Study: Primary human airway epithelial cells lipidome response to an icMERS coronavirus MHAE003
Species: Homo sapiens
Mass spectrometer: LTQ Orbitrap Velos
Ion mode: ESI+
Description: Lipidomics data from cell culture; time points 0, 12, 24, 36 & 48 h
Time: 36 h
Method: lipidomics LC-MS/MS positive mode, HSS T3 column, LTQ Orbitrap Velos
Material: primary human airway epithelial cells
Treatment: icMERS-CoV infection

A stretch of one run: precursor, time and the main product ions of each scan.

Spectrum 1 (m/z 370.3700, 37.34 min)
strong (>30%): 328.989 353.416
medium (5-30%): 100.132 118.154 167.138 195.098 269.247 295.274 354.219
weak (<5%): 329.691

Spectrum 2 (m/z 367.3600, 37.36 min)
strong (>30%): 125.147 135.176 151.200 153.159 311.384 348.298
medium (5-30%): 127.144 156.909 219.259

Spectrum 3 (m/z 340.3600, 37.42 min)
strong (>30%): 74.051 138.870 185.223 211.178 240.305 243.151 314.379 321.722 325.213

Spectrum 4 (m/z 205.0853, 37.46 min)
strong (>30%): 149.098 163.188
medium (5-30%): 83.110 147.099 148.154 164.124 177.211 183.011
weak (<5%): 107.112 113.098

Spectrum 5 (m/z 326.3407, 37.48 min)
strong (>30%): 309.368
medium (5-30%): 138.157 179.110 251.223 254.723 263.318 271.318 281.350 283.299 290.344

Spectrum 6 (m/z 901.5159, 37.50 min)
strong (>30%): 575.747 641.790 716.951
medium (5-30%): 640.787 781.936 814.748 816.913 841.766 883.113 883.888

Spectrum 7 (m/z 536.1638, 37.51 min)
strong (>30%): 149.044 281.050 299.061 415.035
medium (5-30%): 167.055 221.084 223.063 341.017 344.975 359.027

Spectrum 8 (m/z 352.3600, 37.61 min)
strong (>30%): 212.268 292.362 293.273 335.400
medium (5-30%): 112.153 139.170 197.252 267.295

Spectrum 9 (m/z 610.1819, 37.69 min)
strong (>30%): 285.009 355.069
medium (5-30%): 149.044 221.084 239.094 281.050 299.061 400.984 415.035 418.994

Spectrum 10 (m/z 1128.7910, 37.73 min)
strong (>30%): 255.293 1112.059
medium (5-30%): 256.037
weak (<5%): 359.396 387.346 857.807 1111.055

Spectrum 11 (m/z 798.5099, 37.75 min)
strong (>30%): 184.074 657.709 739.714 780.810
medium (5-30%): 390.442 446.492 684.711 713.535 738.681 762.812

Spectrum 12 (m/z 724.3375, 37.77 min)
strong (>30%): 625.678 626.833 706.681 707.643
medium (5-30%): 583.778 599.747 665.812 680.787 681.815 705.765

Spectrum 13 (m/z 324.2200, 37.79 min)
strong (>30%): 279.150
medium (5-30%): 123.128 166.143 239.275 264.299 265.016 265.789

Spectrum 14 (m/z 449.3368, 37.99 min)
strong (>30%): 371.457 389.478 430.730 432.455
medium (5-30%): 111.143 221.151 365.381 373.056 421.739 433.362

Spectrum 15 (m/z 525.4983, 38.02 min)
strong (>30%): 255.120 355.927
medium (5-30%): 123.118 139.071 184.072 197.116 268.299 296.333 377.336 435.376

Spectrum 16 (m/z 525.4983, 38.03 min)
strong (>30%): 507.559 508.566
medium (5-30%): 255.245 463.548 465.537 466.456 467.432 469.524 479.690 509.270

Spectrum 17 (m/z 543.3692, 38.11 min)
strong (>30%): 487.502 524.699 525.647
medium (5-30%): 483.433 484.723 497.717 498.527 507.722 508.719 526.607

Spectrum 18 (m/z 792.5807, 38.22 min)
strong (>30%): 774.861 775.799
medium (5-30%): 228.083 487.477 607.846
weak (<5%): 733.644

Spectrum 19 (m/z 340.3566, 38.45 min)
strong (>30%): 255.120 266.710 323.376
medium (5-30%): 171.043 210.130 253.211 268.283 270.289 281.317 324.293

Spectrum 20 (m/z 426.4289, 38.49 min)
strong (>30%): 409.501
medium (5-30%): 127.145 211.260 267.333 314.797 329.281 365.901 384.406 398.433
weak (<5%): 363.230

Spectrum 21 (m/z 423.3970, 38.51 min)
strong (>30%): 367.443
medium (5-30%): 125.117 151.178 153.152 237.243 265.268 307.312 339.297 349.428 368.378

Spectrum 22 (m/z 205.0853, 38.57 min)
strong (>30%): 163.208 177.137
medium (5-30%): 106.994 121.088 122.089 135.996 177.810 188.182
weak (<5%): 72.088 163.846

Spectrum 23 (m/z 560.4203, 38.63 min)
strong (>30%): 515.673 541.628 542.654 543.538
medium (5-30%): 441.497 442.507 498.505 500.565 503.475 504.612

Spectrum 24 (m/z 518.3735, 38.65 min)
strong (>30%): 361.192 417.254 473.317

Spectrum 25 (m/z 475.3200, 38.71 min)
strong (>30%): 362.195 363.198 419.260
medium (5-30%): 361.194 418.256
weak (<5%): 150.936 302.015 306.132 307.138

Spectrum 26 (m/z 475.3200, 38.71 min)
strong (>30%): 418.419 419.404
medium (5-30%): 362.341 363.311 417.453

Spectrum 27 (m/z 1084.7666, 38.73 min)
strong (>30%): 227.236 255.316
medium (5-30%): 1068.023
weak (<5%): 227.891 1067.081

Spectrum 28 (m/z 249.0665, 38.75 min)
strong (>30%): 123.061 133.168 135.014 143.122 150.056 207.948 213.764 240.850
medium (5-30%): 147.093 171.861

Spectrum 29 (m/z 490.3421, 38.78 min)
strong (>30%): 473.532
medium (5-30%): 403.172 415.495 417.444 433.674 435.142 445.740 449.510 474.486 482.880

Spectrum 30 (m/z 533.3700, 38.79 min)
strong (>30%): 473.561 474.479
medium (5-30%): 475.501 514.555 515.615 516.366
weak (<5%): 416.674 524.990

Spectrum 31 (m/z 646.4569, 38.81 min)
strong (>30%): 628.677
medium (5-30%): 548.892 561.526 627.790 629.684
weak (<5%): 566.796 586.682 587.777 610.830 638.087

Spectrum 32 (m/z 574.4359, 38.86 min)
strong (>30%): 473.531 475.569
medium (5-30%): 516.617 517.598 518.596 529.641 555.670 556.701 557.617 565.048

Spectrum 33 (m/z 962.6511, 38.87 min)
strong (>30%): 841.707 851.797 877.626 944.730 945.871
medium (5-30%): 547.738 599.698 878.676 899.996 902.426

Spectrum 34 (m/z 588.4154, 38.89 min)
strong (>30%): 528.735 530.596 570.666 571.596
medium (5-30%): 503.757 525.615 529.958 543.899 545.656 569.794

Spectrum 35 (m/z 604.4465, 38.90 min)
strong (>30%): 474.655 586.714 587.645
medium (5-30%): 265.241 341.654 492.699 519.494 544.565 546.538 585.760

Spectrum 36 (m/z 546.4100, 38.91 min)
strong (>30%): 473.498 528.662 529.576
medium (5-30%): 472.736 474.469 489.580 490.454 527.676
weak (<5%): 420.402 461.559

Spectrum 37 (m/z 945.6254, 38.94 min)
strong (>30%): 417.374 473.410
medium (5-30%): 361.281
weak (<5%): 305.219

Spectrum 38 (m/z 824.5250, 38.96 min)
strong (>30%): 765.838 781.650 806.850
medium (5-30%): 639.843 683.797 710.715 737.797 739.650 764.770 807.792

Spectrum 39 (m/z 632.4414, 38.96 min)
strong (>30%): 104.107 142.122 184.073 545.355
medium (5-30%): 160.133 207.997 361.180 425.397 481.034 527.350

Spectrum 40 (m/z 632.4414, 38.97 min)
strong (>30%): 160.177 614.647
medium (5-30%): 142.126 491.671 519.555 520.594 527.528 545.594 615.777
weak (<5%): 613.525

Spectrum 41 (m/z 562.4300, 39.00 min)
strong (>30%): 467.271 473.574 474.561 475.546 543.746 544.685
medium (5-30%): 500.581 501.584 518.747 519.556

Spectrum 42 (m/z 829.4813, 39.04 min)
strong (>30%): 283.119 547.663 569.654
medium (5-30%): 283.871 587.668 811.865

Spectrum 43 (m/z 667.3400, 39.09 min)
strong (>30%): 195.083
medium (5-30%): 582.546 609.648 649.695
weak (<5%): 195.889 611.911 648.800 650.548

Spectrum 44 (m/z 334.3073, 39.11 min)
strong (>30%): 316.382
medium (5-30%): 169.209 204.230 207.154 240.212 249.243 274.207 277.290 288.287 302.285

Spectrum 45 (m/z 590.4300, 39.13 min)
strong (>30%): 280.295 572.747 573.647
medium (5-30%): 449.654 505.050 530.843 531.678 532.677 572.065 581.962

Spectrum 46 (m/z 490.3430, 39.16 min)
strong (>30%): 433.380 445.487 454.797 473.452
medium (5-30%): 405.087 427.375 432.509 435.431 455.544 474.267

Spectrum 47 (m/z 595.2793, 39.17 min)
strong (>30%): 578.258
medium (5-30%): 239.278 322.101 576.866
weak (<5%): 578.910

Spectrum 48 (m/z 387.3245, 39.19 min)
strong (>30%): 201.168
medium (5-30%): 173.136 219.249 331.352 369.445
weak (<5%): 201.945 329.308 370.444

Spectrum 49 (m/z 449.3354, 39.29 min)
strong (>30%): 123.120 140.174 392.671 405.465 430.656 432.464
medium (5-30%): 281.226 347.367 407.471 433.320

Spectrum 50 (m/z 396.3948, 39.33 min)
strong (>30%): 379.464
medium (5-30%): 111.092 113.136 123.032 228.287 239.200 304.333 311.360 335.652 380.231

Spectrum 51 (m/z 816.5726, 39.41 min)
strong (>30%): 631.783 798.820
medium (5-30%): 184.106 184.865 675.965 702.747 756.683 758.035 782.930 799.835

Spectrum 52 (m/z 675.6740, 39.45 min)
strong (>30%): 184.073
medium (5-30%): 185.077 321.314 338.340
weak (<5%): 186.079 310.249

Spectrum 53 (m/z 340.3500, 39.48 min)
strong (>30%): 112.148 128.126 150.169 164.148 185.191 199.250 226.285 270.302 306.304 324.179

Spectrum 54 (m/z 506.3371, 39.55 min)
strong (>30%): 488.656
medium (5-30%): 449.993 459.765 461.475 462.540 464.684 470.742 471.753 489.550 497.715

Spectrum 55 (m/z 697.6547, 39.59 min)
strong (>30%): 599.671 638.623 679.619
medium (5-30%): 577.716 598.628 600.656 637.702 639.602 662.791 680.628

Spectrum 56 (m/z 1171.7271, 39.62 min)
strong (>30%): 533.619 691.604 843.875 881.033 985.832 1085.147 1111.967 1113.977 1129.876 1140.405

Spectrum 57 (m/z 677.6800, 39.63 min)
strong (>30%): 340.415
medium (5-30%): 659.710
weak (<5%): 322.366 621.575 666.184

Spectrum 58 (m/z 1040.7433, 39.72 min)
strong (>30%): 227.267 1023.925
medium (5-30%): 227.976 531.573
weak (<5%): 359.382 515.607 559.551

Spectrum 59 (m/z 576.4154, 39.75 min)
strong (>30%): 557.712 558.656 559.624
medium (5-30%): 476.489 489.505 491.579 516.668 517.717 518.653 540.713

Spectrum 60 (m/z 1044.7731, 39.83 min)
strong (>30%): 227.268
medium (5-30%): 228.165 359.363 387.387 1027.232 1028.004

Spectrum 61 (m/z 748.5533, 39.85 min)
strong (>30%): 731.783
medium (5-30%): 184.198 731.003
weak (<5%): 730.218

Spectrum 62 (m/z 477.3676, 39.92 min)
strong (>30%): 209.261 417.689 419.670 421.468 441.668 458.700 460.518
medium (5-30%): 193.232 393.406 416.791

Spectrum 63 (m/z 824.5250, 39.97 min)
strong (>30%): 184.073 641.508
medium (5-30%): 146.981 639.490 683.509 739.416 765.495
weak (<5%): 367.893 737.460 744.346

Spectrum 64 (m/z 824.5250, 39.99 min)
strong (>30%): 765.850 806.771
medium (5-30%): 639.696 641.810 701.891 737.546 739.749 765.203 781.790 807.704

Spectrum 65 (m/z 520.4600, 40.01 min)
strong (>30%): 406.477 502.670 503.496
medium (5-30%): 391.670 460.490 462.682
weak (<5%): 474.686

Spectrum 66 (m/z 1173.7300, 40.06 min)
strong (>30%): 882.823
medium (5-30%): 883.472 1115.372 1138.288 1143.355 1155.875
weak (<5%): 853.458 991.034 1056.001 1088.619

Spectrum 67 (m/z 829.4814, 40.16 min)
strong (>30%): 283.065 547.689 569.631
medium (5-30%): 587.689 644.789 811.864
weak (<5%): 715.737

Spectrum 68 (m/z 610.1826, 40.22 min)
strong (>30%): 355.069
medium (5-30%): 149.045 221.084 239.094 281.050 285.009 299.061 400.984 415.035 418.994

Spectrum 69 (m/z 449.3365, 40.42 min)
strong (>30%): 431.508
medium (5-30%): 389.439 432.530
weak (<5%): 123.120 151.197 323.242 373.401 407.306 433.438

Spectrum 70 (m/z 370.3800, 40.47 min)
strong (>30%): 195.036
medium (5-30%): 116.968 268.948 310.997 325.335 329.007 352.360
weak (<5%): 353.041

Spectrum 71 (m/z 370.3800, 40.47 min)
strong (>30%): 195.099 311.278 329.139 353.332
medium (5-30%): 209.208 214.245 250.313 295.076 307.367 326.394

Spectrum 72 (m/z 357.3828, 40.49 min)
strong (>30%): 115.143 313.381
medium (5-30%): 138.926 208.876 259.307 269.256 273.149 314.321 315.292 327.667

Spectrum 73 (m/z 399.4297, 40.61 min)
strong (>30%): 299.289 381.459
medium (5-30%): 199.142 231.266 255.292 273.278 382.446
weak (<5%): 300.303 339.378

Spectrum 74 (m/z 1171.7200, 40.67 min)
strong (>30%): 859.989 880.895 966.469 1036.943 1050.749 1081.791 1141.485 1153.873 1154.954 1159.414

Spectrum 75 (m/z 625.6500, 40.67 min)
strong (>30%): 315.303 567.725 569.557 607.632 608.573
medium (5-30%): 490.756 562.684 568.634 570.532 595.637

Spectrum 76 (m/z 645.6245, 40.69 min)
strong (>30%): 533.386 598.510
medium (5-30%): 99.932 114.089 121.010 166.162 216.864 436.157 491.384 542.452

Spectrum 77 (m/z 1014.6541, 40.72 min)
strong (>30%): 528.647 852.726
medium (5-30%): 510.613 690.755 997.027
weak (<5%): 529.720 929.718

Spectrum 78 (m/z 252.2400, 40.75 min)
strong (>30%): 153.184 195.240
weak (<5%): 210.234 235.232

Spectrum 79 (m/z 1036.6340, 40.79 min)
strong (>30%): 874.848
medium (5-30%): 875.792

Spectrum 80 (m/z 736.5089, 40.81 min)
strong (>30%): 184.091 718.802 719.817
medium (5-30%): 185.056 595.888 651.469 673.855 701.719 717.927 727.695

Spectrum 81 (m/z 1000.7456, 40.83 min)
strong (>30%): 227.225 255.288
medium (5-30%): 387.466 984.000
weak (<5%): 227.975 299.344 359.313

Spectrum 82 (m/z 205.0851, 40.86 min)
strong (>30%): 146.986 149.147 159.848 163.151
medium (5-30%): 109.128 126.836 135.970 160.998 164.001 176.229

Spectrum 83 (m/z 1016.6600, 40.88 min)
strong (>30%): 528.796 529.806 530.809 692.901 853.986 854.965 998.975
medium (5-30%): 547.765 691.919 931.969

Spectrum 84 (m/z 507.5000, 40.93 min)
strong (>30%): 489.662 499.081
medium (5-30%): 256.286 447.540 471.655 490.591
weak (<5%): 451.652 461.664

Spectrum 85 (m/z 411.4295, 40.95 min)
strong (>30%): 127.106 351.258 352.176 353.321 375.658 383.655 392.717
medium (5-30%): 354.363 356.300 366.352

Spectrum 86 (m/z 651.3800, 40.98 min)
strong (>30%): 184.073 539.254 595.316
medium (5-30%): 185.077 483.192 651.379

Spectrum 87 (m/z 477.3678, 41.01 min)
strong (>30%): 445.696 458.747 460.517
medium (5-30%): 193.206 392.478 403.410 407.653 431.692 434.989 441.673

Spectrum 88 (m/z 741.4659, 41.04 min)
strong (>30%): 195.108 547.664 569.633 600.726
medium (5-30%): 429.347 433.449 587.624 599.895 706.548 723.744

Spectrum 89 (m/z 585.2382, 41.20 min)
strong (>30%): 568.297
medium (5-30%): 211.249 340.106 567.001

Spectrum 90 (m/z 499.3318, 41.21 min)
strong (>30%): 443.270
medium (5-30%): 387.207 499.333

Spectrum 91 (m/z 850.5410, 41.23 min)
strong (>30%): 665.829 763.721 765.696 790.760 791.819 832.792
medium (5-30%): 287.175 792.815 807.708 833.832

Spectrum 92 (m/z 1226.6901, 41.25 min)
strong (>30%): 625.586 878.750 909.837 1182.658
medium (5-30%): 635.312 888.766 908.419 913.893 1170.005 1209.289

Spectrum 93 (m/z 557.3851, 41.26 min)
strong (>30%): 389.186 445.249
medium (5-30%): 109.101 133.086 160.986 239.083 292.202 295.147 443.268 538.555

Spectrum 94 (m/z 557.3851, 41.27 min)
strong (>30%): 501.506 538.777 539.619
medium (5-30%): 472.749 499.301 500.576 513.545 521.786 540.536 549.207

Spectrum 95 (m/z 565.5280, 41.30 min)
strong (>30%): 507.703 547.634
medium (5-30%): 371.370 505.569 506.850 509.546 529.743 533.751 546.680 548.595

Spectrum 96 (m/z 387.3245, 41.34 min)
strong (>30%): 201.214
medium (5-30%): 173.171 201.855 219.278 331.326

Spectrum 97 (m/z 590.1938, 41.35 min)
strong (>30%): 571.657 572.637 573.616
medium (5-30%): 505.396 529.589 530.816 531.630 532.602
weak (<5%): 477.746 545.744

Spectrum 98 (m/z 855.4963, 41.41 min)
strong (>30%): 283.077 573.672 595.632
medium (5-30%): 283.741 613.770
weak (<5%): 596.300 770.758

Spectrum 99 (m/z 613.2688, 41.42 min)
strong (>30%): 355.138 356.209 357.170 358.165 489.697 594.879 595.674
medium (5-30%): 555.582 577.608 596.553

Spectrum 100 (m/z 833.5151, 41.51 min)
strong (>30%): 355.241 356.211 479.332 573.764 648.650 671.788 746.763 815.830
medium (5-30%): 773.959 816.820

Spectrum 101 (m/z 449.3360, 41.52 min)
strong (>30%): 431.462
medium (5-30%): 165.190 391.453 393.441 432.445
weak (<5%): 109.090 123.158 191.220 373.462 405.461

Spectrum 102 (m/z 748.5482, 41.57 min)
strong (>30%): 184.123 227.244 731.734
medium (5-30%): 227.911 689.495 730.774
weak (<5%): 185.207 531.721

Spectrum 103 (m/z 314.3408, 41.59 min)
strong (>30%): 297.263
medium (5-30%): 151.098 229.028 251.288 253.196 287.723 299.361
weak (<5%): 172.213 205.131 274.908

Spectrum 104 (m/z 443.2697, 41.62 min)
strong (>30%): 387.293
medium (5-30%): 425.429
weak (<5%): 331.239 358.327 388.071

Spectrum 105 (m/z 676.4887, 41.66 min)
strong (>30%): 184.149
medium (5-30%): 184.825
weak (<5%): 658.801

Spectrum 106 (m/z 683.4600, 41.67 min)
strong (>30%): 500.443 624.435
medium (5-30%): 146.982 283.262 314.340 370.403
weak (<5%): 123.117 301.974 302.326 671.526

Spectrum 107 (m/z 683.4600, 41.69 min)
strong (>30%): 624.670
medium (5-30%): 494.592 563.862 623.623 625.691 638.661 664.827 665.842 666.612
weak (<5%): 585.788

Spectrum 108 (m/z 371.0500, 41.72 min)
strong (>30%): 195.035
medium (5-30%): 116.968 268.949 300.325 310.996 329.007 371.053
weak (<5%): 353.043

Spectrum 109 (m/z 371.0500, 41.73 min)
strong (>30%): 329.172 353.378
medium (5-30%): 195.129 259.312 268.757 295.097 311.190 314.330 355.296

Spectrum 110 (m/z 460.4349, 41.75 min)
strong (>30%): 131.115
medium (5-30%): 113.077 397.436 402.469 404.469 441.812 442.674
weak (<5%): 194.053 424.238 425.461

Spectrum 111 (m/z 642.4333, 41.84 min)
strong (>30%): 501.575 519.552 625.549
medium (5-30%): 607.640
weak (<5%): 518.694 520.488 624.122

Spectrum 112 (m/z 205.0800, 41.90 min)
strong (>30%): 149.096
medium (5-30%): 104.144 116.145 121.157 123.131 135.133 147.142 150.153 159.175 163.205

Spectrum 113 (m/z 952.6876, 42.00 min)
strong (>30%): 935.959
medium (5-30%): 487.554 515.680 531.537 559.560 725.775 790.804 867.761 934.276 935.338

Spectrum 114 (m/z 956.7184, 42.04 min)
strong (>30%): 227.241 255.276
medium (5-30%): 256.116 939.965
weak (<5%): 359.395 387.395 939.062

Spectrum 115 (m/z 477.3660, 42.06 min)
strong (>30%): 137.169 347.732 392.142 413.739 418.667 431.699 432.692 435.535 444.432 445.521

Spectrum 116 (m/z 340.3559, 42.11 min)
strong (>30%): 121.142 139.067 170.844 172.931 209.250 242.282 272.178 281.261 299.182 310.350

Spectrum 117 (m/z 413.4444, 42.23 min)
strong (>30%): 301.306 366.438 395.471
medium (5-30%): 313.335 353.338 357.395 367.392 368.441 377.451 396.433

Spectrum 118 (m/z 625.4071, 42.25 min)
strong (>30%): 501.587 519.525 607.656
medium (5-30%): 215.237 245.214 383.463 503.572 608.758
weak (<5%): 265.311 569.667
